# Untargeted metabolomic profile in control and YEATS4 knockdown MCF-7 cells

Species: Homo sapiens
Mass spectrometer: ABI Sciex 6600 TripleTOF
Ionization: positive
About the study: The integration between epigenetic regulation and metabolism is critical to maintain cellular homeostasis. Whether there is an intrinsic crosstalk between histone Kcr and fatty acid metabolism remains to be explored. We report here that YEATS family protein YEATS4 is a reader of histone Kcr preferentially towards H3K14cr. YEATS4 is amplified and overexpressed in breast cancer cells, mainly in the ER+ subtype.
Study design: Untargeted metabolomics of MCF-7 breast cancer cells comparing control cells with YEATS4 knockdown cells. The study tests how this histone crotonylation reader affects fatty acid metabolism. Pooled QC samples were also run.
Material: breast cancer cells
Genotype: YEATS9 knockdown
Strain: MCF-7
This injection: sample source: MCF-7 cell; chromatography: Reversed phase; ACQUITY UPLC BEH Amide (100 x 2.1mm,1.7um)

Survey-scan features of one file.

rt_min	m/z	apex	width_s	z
6.85	305.136	1.4e3	5	-
6.86	564.075	8.6e3	5	-
6.86	683.116	8.1e3	4	-
6.86	580.040	6.6e3	7	1
6.86	768.122	6.0e3	6	-
6.86	195.010	5.5e3	11	-
6.86	1014.690	4.8e3	3	-
6.86	517.292	4.2e3	5	1
6.86	359.170	3.6e3	3	-
6.86	734.336	3.5e3	3	1
6.86	492.212	3.1e3	3	-
6.86	659.869	3.0e3	3	2
6.86	874.110	2.8e3	6	-
6.86	859.009	2.7e3	3	2
6.86	768.409	2.5e3	5	1
6.86	536.188	2.3e3	20	-
6.86	364.080	2.2e3	14	-
6.86	844.154	2.2e3	4	-
6.86	80.051	2.1e3	11	-
6.86	452.062	2.0e3	7	-
6.86	767.128	1.9e3	6	-
6.86	361.085	1.9e3	7	-
6.86	760.430	1.6e3	5	1
6.86	880.134	1.5e3	5	-
6.86	239.159	1.5e3	7	-
6.86	703.104	1.4e3	5	-
6.86	708.103	1.4e3	4	-
6.87	801.480	5.4e3	3	1
6.87	683.122	5.3e3	5	-
6.87	375.205	4.7e3	3	-
6.87	357.071	4.3e3	3	-
6.87	431.243	4.0e3	5	2
6.87	573.238	3.6e3	3	1
6.87	317.206	3.4e3	7	-
6.87	133.065	3.3e3	5	-
6.87	461.208	2.9e3	2	-
6.87	384.565	2.8e3	7	-
6.87	561.326	2.4e3	7	-
6.87	307.092	2.4e3	15	-
6.87	235.098	2.4e3	9	-
6.87	861.481	1.8e3	5	-
6.87	497.167	1.5e3	3	-
6.87	131.056	1.5e3	17	-
6.87	408.124	1.5e3	5	-
6.88	365.154	1.8e3	8	-
6.88	464.317	1.4e3	4	-
6.89	218.158	4.5e3	5	-
6.89	358.135	4.3e3	6	-
6.89	225.216	3.7e3	40	-
6.89	456.227	2.8e3	3	-
6.89	185.083	2.4e3	22	-
6.89	289.200	2.3e3	3	-
6.89	620.124	2.2e3	3	-
6.89	554.143	1.8e3	3	-
6.91	379.143	4.2e3	3	-
6.91	586.352	2.8e3	6	1
6.91	404.231	2.7e3	5	-
6.91	140.006	2.3e3	43	-
6.91	952.503	1.8e3	3	2
6.91	346.065	1.7e3	8	-
6.91	98.074	1.5e3	29	-
6.91	756.423	1.5e3	3	-
6.92	460.259	1.1e4	4	-
6.92	874.489	6.7e3	3	1
6.92	437.747	5.7e3	4	2
6.92	448.234	2.8e3	3	-
6.92	169.139	1.9e3	48	-
6.92	811.455	1.6e3	3	-
6.92	472.257	1.5e3	3	-
6.93	363.212	2.8e3	6	-
6.93	1010.181	2.2e3	5	-
6.93	375.213	1.9e3	4	-
6.93	171.101	1.8e3	21	-
6.93	280.108	1.7e3	6	-
6.93	196.080	1.5e3	11	-
6.93	778.404	1.4e3	3	-
6.94	347.039	1.3e4	6	-
6.94	671.089	4.3e3	4	1
6.94	497.077	4.0e3	4	1
6.94	988.197	3.8e3	4	1
6.95	97.031	8.0e3	6	-
6.95	649.105	8.0e3	5	1
6.95	559.129	3.8e3	4	1
6.95	315.071	3.8e3	3	-
6.95	132.081	2.9e3	6	-
6.95	114.070	2.2e3	4	-
6.95	216.022	1.9e3	2	-
6.95	303.191	1.6e3	8	-
6.95	261.166	1.6e3	5	-
6.95	407.790	1.6e3	4	-
6.95	821.472	1.5e3	3	-
6.95	432.236	1.4e3	7	-
6.95	390.212	1.4e3	3	-
6.96	511.118	8.0e3	4	1
6.96	378.086	6.4e3	4	-
6.96	360.074	4.7e3	4	-
6.96	637.164	2.8e3	4	-
6.96	502.269	2.0e3	3	-
6.96	813.186	1.8e3	3	-
6.97	112.053	1.3e4	4	-
6.97	343.067	1.2e4	3	1
6.97	287.100	7.1e3	3	-
6.97	631.198	6.8e3	3	-
6.97	274.103	6.3e3	4	-
6.97	158.050	5.8e3	3	-
6.97	292.114	4.5e3	4	-
6.97	269.087	3.9e3	3	-
6.97	535.246	3.7e3	4	-
6.97	227.074	2.4e3	7	-
6.97	983.026	2.0e3	3	2
6.97	924.861	1.7e3	3	3
6.97	706.367	1.5e3	4	-
6.99	589.067	1.2e4	3	-
6.99	310.100	8.7e3	7	-
6.99	729.078	8.3e3	4	1
6.99	567.086	7.9e3	3	-
6.99	508.192	5.8e3	7	1
6.99	546.224	4.1e3	4	-
6.99	605.036	3.6e3	3	-
6.99	809.048	3.4e3	4	-
6.99	244.144	3.3e3	6	2
6.99	913.116	1.9e3	4	-
6.99	611.051	1.8e3	4	-
6.99	457.211	1.5e3	16	-
7.00	345.084	1.2e4	8	-
7.00	471.201	6.8e3	4	1
7.00	303.598	4.5e3	4	-
7.00	961.527	2.9e3	4	-
7.00	459.188	2.1e3	3	-
7.00	855.457	2.0e3	4	1
7.01	479.265	1.2e4	4	1
7.01	124.090	1.1e4	39	-
7.01	515.220	3.6e3	3	-
7.01	144.070	2.9e3	7	-
7.01	507.300	2.0e3	5	-
7.01	635.332	1.7e3	5	2
7.02	186.083	5.2e3	7	1
7.02	450.183	1.6e3	3	-
7.04	590.144	1.0e4	7	1
7.04	342.179	5.2e3	4	-
7.04	339.110	4.7e3	5	-
7.04	238.047	2.9e3	5	-
7.04	160.065	2.9e3	2	-
7.04	606.117	2.5e3	9	1
7.04	882.152	2.1e3	4	3
7.04	532.305	2.1e3	6	1
7.04	662.117	1.4e3	4	-
7.05	170.098	1.4e4	19	-
7.05	416.232	5.7e3	3	1
7.05	313.076	4.3e3	3	-
7.05	564.323	2.4e3	4	2
7.05	661.863	1.7e3	3	-
7.06	275.182	5.1e3	6	-
7.06	361.093	3.2e3	9	1
7.06	954.209	2.7e3	4	-
7.06	954.544	2.3e3	3	-
7.06	137.050	2.0e3	8	-
7.06	1127.647	1.8e3	4	1
7.07	277.150	1.4e4	4	1
7.07	818.417	3.4e3	3	2
7.07	757.122	2.9e3	3	-
7.07	647.388	2.8e3	4	1
7.07	93.047	2.5e3	21	-
7.07	95.063	2.2e3	12	-
7.07	517.272	1.8e3	10	1
7.07	280.106	1.7e3	7	-
7.09	330.086	9.7e3	10	-
7.09	343.247	8.8e3	10	1
7.09	400.247	4.4e3	8	-
7.09	264.112	4.2e3	6	-
7.09	83.062	3.6e3	32	-
7.09	346.060	3.5e3	13	-
7.09	450.247	2.8e3	5	-
7.09	366.112	2.7e3	4	-
7.09	401.231	2.7e3	8	-
7.09	358.136	2.6e3	8	-
7.09	1198.615	2.3e3	4	-
7.09	387.214	2.3e3	7	-
7.09	289.174	2.1e3	6	-
7.09	599.813	1.9e3	9	1
7.09	545.325	1.6e3	6	-
7.09	1187.117	1.6e3	3	2
7.10	328.069	1.8e3	3	-
7.10	375.214	1.8e3	4	-
7.10	244.175	1.6e3	7	-
7.12	586.262	1.0e4	3	-
7.12	302.076	8.2e3	7	1
7.12	134.031	7.4e3	15	-
7.12	324.059	5.9e3	6	-
7.12	98.978	5.6e3	7	-
7.12	168.071	2.6e3	8	-
7.12	374.229	2.5e3	7	-
7.12	378.072	2.5e3	4	-
7.12	800.797	2.4e3	3	3
7.12	420.179	2.2e3	3	-
7.12	88.024	1.5e3	17	-
7.13	245.066	7.7e3	8	-
7.13	175.125	5.8e3	10	-
7.13	157.085	5.0e3	13	-
7.13	611.806	4.6e3	3	2
7.13	793.469	3.4e3	4	3
7.13	1189.702	3.2e3	4	2
7.13	623.298	2.9e3	3	-
7.13	692.357	2.0e3	3	-
7.13	81.047	1.6e3	10	-
7.14	604.330	3.2e3	4	1
7.14	651.896	2.0e3	3	-
7.14	315.185	2.0e3	7	2
7.14	314.134	1.9e3	13	-
7.14	661.145	1.5e3	10	-
7.14	928.570	1.4e3	12	2
7.16	527.180	7.6e3	7	1
7.16	272.182	6.4e3	12	1
7.16	246.190	5.4e3	7	-
7.16	349.198	3.8e3	3	-
7.16	443.309	2.6e3	3	2
7.16	708.134	1.9e3	3	-
7.16	458.315	1.4e3	3	-
7.16	373.223	1.4e3	7	-
7.17	560.301	1.2e4	4	1
7.17	280.654	4.7e3	6	2
7.17	522.223	3.5e3	7	-
7.17	448.234	1.9e3	2	-
7.17	576.251	1.8e3	3	-
7.17	727.358	1.5e3	3	-
7.17	822.392	1.4e3	3	-
7.18	554.269	3.9e3	3	-
7.18	661.353	3.0e3	9	1
7.18	290.156	2.0e3	8	-
7.18	319.174	1.8e3	5	-
7.18	340.025	1.6e3	5	-
7.18	1137.346	1.5e3	7	-
7.18	800.414	1.4e3	3	-
7.20	98.987	1.2e4	7	-
7.20	331.180	8.9e3	6	2
7.20	72.083	7.2e3	17	-
7.20	1131.351	6.6e3	5	-
7.20	1131.493	6.5e3	5	-
7.20	1131.208	5.7e3	6	-
7.20	1134.492	5.7e3	6	-
7.20	225.023	5.7e3	6	-
7.20	1134.347	5.6e3	5	1
7.20	1133.926	5.1e3	4	1
7.20	1134.629	5.1e3	6	-
7.20	1131.634	5.0e3	5	-
7.20	116.014	5.0e3	6	-
7.20	1133.781	5.0e3	6	1
7.20	1134.210	4.7e3	6	1
7.20	517.142	4.7e3	7	-
7.20	1131.064	4.7e3	5	1
7.20	1133.636	4.4e3	5	-
7.20	180.093	4.3e3	7	-
7.20	1134.065	4.2e3	6	1
7.20	543.071	4.2e3	5	-
7.20	1131.776	3.6e3	5	-
7.20	990.055	3.5e3	5	-
7.20	989.931	3.4e3	4	-
7.20	185.048	3.4e3	6	-
7.20	992.187	3.3e3	5	2
7.20	990.181	3.1e3	5	-
7.20	470.163	2.8e3	10	-
7.20	992.308	2.7e3	6	2
7.20	451.185	2.7e3	3	-
7.20	989.804	2.7e3	5	2
7.20	298.996	2.6e3	7	-
7.20	1130.921	2.5e3	5	1
7.20	163.066	2.3e3	7	-
7.20	784.111	1.8e3	4	-
7.20	559.036	1.8e3	5	-
7.20	990.432	1.8e3	6	-
7.20	991.930	1.8e3	6	2
7.20	1137.632	1.7e3	7	-
7.20	305.012	1.7e3	9	-
7.20	80.976	1.6e3	6	-
7.20	1137.488	1.6e3	6	-
7.20	1133.351	1.5e3	6	-
7.20	1136.914	1.4e3	5	1
7.20	1137.058	1.4e3	4	1
7.20	565.054	1.4e3	5	-
7.21	248.044	7.5e3	17	1
7.21	360.155	5.0e3	4	-
7.21	1035.826	3.0e3	7	-
7.21	1133.494	3.0e3	4	-
7.21	1035.947	3.0e3	7	-
7.21	584.113	2.6e3	6	1
7.21	921.178	2.5e3	8	-
7.21	145.054	2.4e3	6	-
7.21	407.245	2.2e3	10	1
7.21	783.442	2.1e3	3	-
7.21	1035.573	2.1e3	6	2
7.21	339.119	1.7e3	11	-
7.21	417.178	1.6e3	4	-
7.21	1136.774	1.4e3	6	1
7.23	374.170	1.1e4	3	-
7.23	920.843	3.9e3	8	-
7.23	920.735	3.5e3	8	3
7.23	884.664	2.8e3	4	-
7.23	884.807	2.6e3	3	-
7.23	920.621	2.4e3	7	3
7.23	1035.703	2.3e3	7	2
7.23	992.063	2.3e3	6	2
7.23	885.099	2.2e3	5	-
7.23	884.953	2.1e3	5	-
7.23	828.961	2.0e3	7	-
7.23	921.186	1.9e3	9	-
7.23	884.523	1.8e3	4	-
7.23	493.129	1.8e3	7	-
7.23	1031.945	1.8e3	6	2
7.23	828.759	1.7e3	6	-
7.23	1036.327	1.6e3	7	-
7.23	922.733	1.6e3	8	3
7.23	829.067	1.4e3	6	-
7.23	885.238	1.4e3	4	-
7.24	112.053	1.0e4	8	1
7.24	148.066	9.4e3	3	-
7.24	263.097	6.7e3	4	-
7.24	328.090	4.9e3	3	-
7.24	669.826	4.8e3	3	2
7.24	567.337	3.8e3	5	-
7.24	679.156	3.1e3	4	1
7.24	380.127	1.5e3	4	-
7.24	977.537	1.4e3	3	-
7.25	424.234	6.9e3	6	2
7.25	276.166	5.4e3	5	-
7.25	904.392	2.5e3	3	-
7.25	400.161	1.6e3	4	-
7.25	451.258	1.5e3	4	-
7.27	847.465	6.3e3	5	1
7.27	346.055	4.4e3	9	-
7.27	249.080	3.2e3	4	-
7.27	526.148	1.5e3	5	-
7.28	391.208	6.3e3	4	1
7.28	245.067	3.2e3	16	-
7.28	362.078	2.7e3	3	-
7.28	600.312	1.5e3	8	-
7.29	474.761	1.1e4	5	2
7.29	948.516	6.1e3	5	1
7.29	1057.918	4.8e3	4	3
7.29	677.915	4.7e3	4	2
7.29	737.424	4.4e3	4	2
7.29	318.190	2.1e3	7	-
7.29	594.297	1.8e3	3	-
7.29	211.046	1.7e3	4	-
7.31	360.153	5.9e3	3	-
7.31	1065.244	3.7e3	4	3
7.31	237.024	2.3e3	8	-
7.31	1063.593	2.1e3	4	3
7.31	375.238	1.8e3	3	-
7.31	462.202	1.6e3	3	-
7.31	1073.575	1.4e3	7	-
7.32	583.172	1.1e4	4	1
7.32	547.269	4.5e3	4	1
7.32	219.014	4.2e3	8	-
7.32	553.161	2.2e3	4	-
7.32	605.154	2.0e3	3	-
7.32	727.155	1.4e3	6	-
7.34	386.063	6.3e3	8	1
7.34	273.047	3.5e3	8	-
7.34	418.220	3.1e3	4	-
7.34	442.061	1.8e3	11	-
7.34	313.042	1.5e3	10	-
7.35	653.181	3.4e3	5	-
7.35	735.938	2.3e3	12	2
7.35	576.323	1.9e3	5	-
7.35	939.510	1.4e3	6	2
7.35	939.635	1.4e3	5	-
7.36	493.835	1.4e3	4	2
7.38	351.713	1.5e4	4	2
7.38	316.189	2.0e3	9	2
7.38	116.073	1.5e3	13	-
7.38	484.271	1.5e3	5	-
7.39	250.103	3.2e3	12	-
7.39	298.108	2.3e3	12	1
7.39	419.206	2.0e3	3	-
7.39	294.170	1.6e3	12	2
7.39	246.117	1.5e3	5	-
7.41	497.136	9.3e3	4	2
7.41	993.269	3.7e3	4	1
7.41	471.311	3.3e3	9	1
7.41	372.239	2.2e3	11	1
7.41	755.771	1.9e3	3	3
7.41	1133.657	1.8e3	3	-
7.41	747.283	1.8e3	3	-
7.41	508.126	1.4e3	3	-
7.42	236.159	8.8e3	9	2
7.42	619.333	3.9e3	3	1
7.42	1004.530	3.4e3	4	1
7.42	749.314	2.2e3	4	1
7.42	771.296	2.0e3	4	-
7.42	433.222	1.9e3	3	-
7.42	976.452	1.6e3	4	1
7.44	250.997	4.7e3	34	-
7.44	444.049	4.3e3	3	-
7.44	606.109	4.1e3	3	-
7.44	389.120	3.5e3	10	1
7.44	784.291	1.5e3	3	-
7.44	413.058	1.4e3	10	-
7.45	762.312	3.8e3	3	1
7.45	362.100	3.6e3	12	1
7.45	830.414	2.5e3	3	1
